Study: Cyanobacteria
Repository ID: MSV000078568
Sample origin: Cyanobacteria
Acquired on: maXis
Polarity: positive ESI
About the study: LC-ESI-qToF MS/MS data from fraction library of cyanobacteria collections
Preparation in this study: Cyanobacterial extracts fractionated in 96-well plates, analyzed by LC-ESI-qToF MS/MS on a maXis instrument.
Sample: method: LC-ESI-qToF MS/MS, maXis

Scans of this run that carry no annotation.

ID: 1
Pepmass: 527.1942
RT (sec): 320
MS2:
525.2797   100
524.3195   9
524.2357   7
509.3154   13
508.3041   12
506.7500   7
499.3995   7
497.2789   10
495.2665   28
482.2869   9
482.1251   7
481.2885   15
466.7482   9
448.2500   11
423.1928   7
401.1861   8
390.1790   7
336.8738   8
251.0499   15
232.0845   7
211.0322   9
193.0928   7

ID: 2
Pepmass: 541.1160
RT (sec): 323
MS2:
539.3177   100
539.2482   26
538.7115   28
538.3440   52
521.2488   26
509.7872   31
499.2307   41
498.4964   25
497.2899   34
486.2980   37
472.2239   25
462.2410   57
359.2220   25
293.1882   25
268.9952   28
265.1051   29
257.2430   25
256.0667   25
253.0318   28
247.0412   26
227.1518   28
173.1295   28

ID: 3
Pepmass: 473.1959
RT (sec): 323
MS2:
457.2860   13
456.2843   44
455.2779   100
441.2623   25
438.2688   35
437.2684   100
423.2518   28
419.2580   14
405.2403   16
379.2641   23
378.2518   21
377.2452   76
335.2447   13
274.2252   15
273.2199   19
249.1136   13
231.0987   16
177.1596   14
149.0215   32
143.0894   18
127.0368   16
109.1017   25

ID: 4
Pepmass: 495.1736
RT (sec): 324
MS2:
493.3070   39
493.2663   8
493.2342   13
492.2942   9
468.3743   9
453.2652   18
452.2804   32
451.2796   100
451.2283   14
450.2555   10
445.2672   10
434.5158   9
357.1429   8
308.6677   9
273.2169   12
229.1804   10
226.9554   24
225.0482   9
218.1968   10
175.1090   10
164.0692   9
109.0973   9

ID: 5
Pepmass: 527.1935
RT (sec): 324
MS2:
525.2781   100
506.7676   9
496.2747   12
495.2664   42
486.7671   9
483.3123   21
482.2936   15
481.2852   47
451.2785   28
449.3229   10
449.2267   20
430.1551   12
420.9442   9
352.1554   9
327.9457   14
251.0507   11
222.0421   9
221.0414   13
214.0518   11
209.0768   9
204.0920   9
151.1109   10

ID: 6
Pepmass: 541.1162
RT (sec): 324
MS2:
539.3170   100
538.3321   32
519.2559   23
507.2380   23
497.2763   27
463.2296   28
462.2477   36
461.2366   25
453.2897   25
428.3041   21
344.9376   24
337.2097   23
274.2275   21
273.2187   21
270.9686   21
267.0491   24
266.9965   23
247.0628   21
183.0946   27
166.1273   20
145.1028   20
139.0433   22

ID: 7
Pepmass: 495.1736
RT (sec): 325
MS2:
493.3075   18
493.2403   6
480.2744   6
477.2790   8
455.2360   7
453.2856   6
452.2818   22
452.2365   7
451.9478   4
451.2798   100
448.1514   4
430.2710   5
414.2597   4
407.6525   5
323.0780   5
295.1026   4
287.2493   5
273.2167   5
214.9146   6
165.1339   5
160.0343   5
97.9737   5

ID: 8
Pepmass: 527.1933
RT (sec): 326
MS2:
525.2800   100
511.2819   16
511.2392   14
510.7579   17
496.2795   44
495.2667   66
482.3045   14
481.2848   21
469.7882   16
469.2708   16
452.2886   13
451.2730   17
449.2255   26
267.0753   16
265.1634   15
251.0477   25
246.0975   15
223.0228   13
189.9453   15
139.1138   14
128.9565   14
119.0821   14

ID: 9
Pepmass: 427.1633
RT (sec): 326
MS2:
413.2297   40
411.2158   25
409.2329   46
395.3607   26
383.0389   27
382.1282   24
371.1997   23
285.1723   24
273.2533   27
255.2077   27
255.1355   23
241.1872   24
210.0851   27
207.0609   24
194.9720   23
193.0466   100
189.1618   23
175.1039   24
155.0445   24
131.0815   32
110.1035   25
95.0669   24

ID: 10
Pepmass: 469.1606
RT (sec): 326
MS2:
456.2793   16
455.2774   70
437.2663   100
423.2539   23
409.2779   17
405.2437   31
399.2498   12
395.2547   26
379.2612   22
377.2440   56
273.2210   39
255.2140   11
217.0845   13
199.0608   11
189.1597   11
189.1220   11
187.1447   18
185.1287   14
177.0533   16
159.1161   12
149.0201   13
119.0837   11

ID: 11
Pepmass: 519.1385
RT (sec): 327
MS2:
517.2512   100
503.2498   14
502.2295   20
501.2780   17
501.2279   63
481.2662   16
479.2582   19
478.2586   18
477.2604   94
476.1235   15
448.2682   20
439.2495   18
433.1730   17
353.0945   17
329.2698   17
263.2316   19
257.2240   14
235.1044   14
217.0146   18
203.0290   15
190.1648   14
187.1478   24

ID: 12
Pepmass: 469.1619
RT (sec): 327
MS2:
455.2767   100
437.2658   79
423.2480   14
419.2598   10
405.2397   16
395.2607   13
379.2619   18
377.2462   40
359.2243   9
273.2173   23
255.2062   9
253.1607   13
249.1133   13
203.0673   11
185.1325   10
181.0480   11
163.1152   9
161.1312   8
159.1130   10
123.1198   9
121.1007   9
111.0807   9
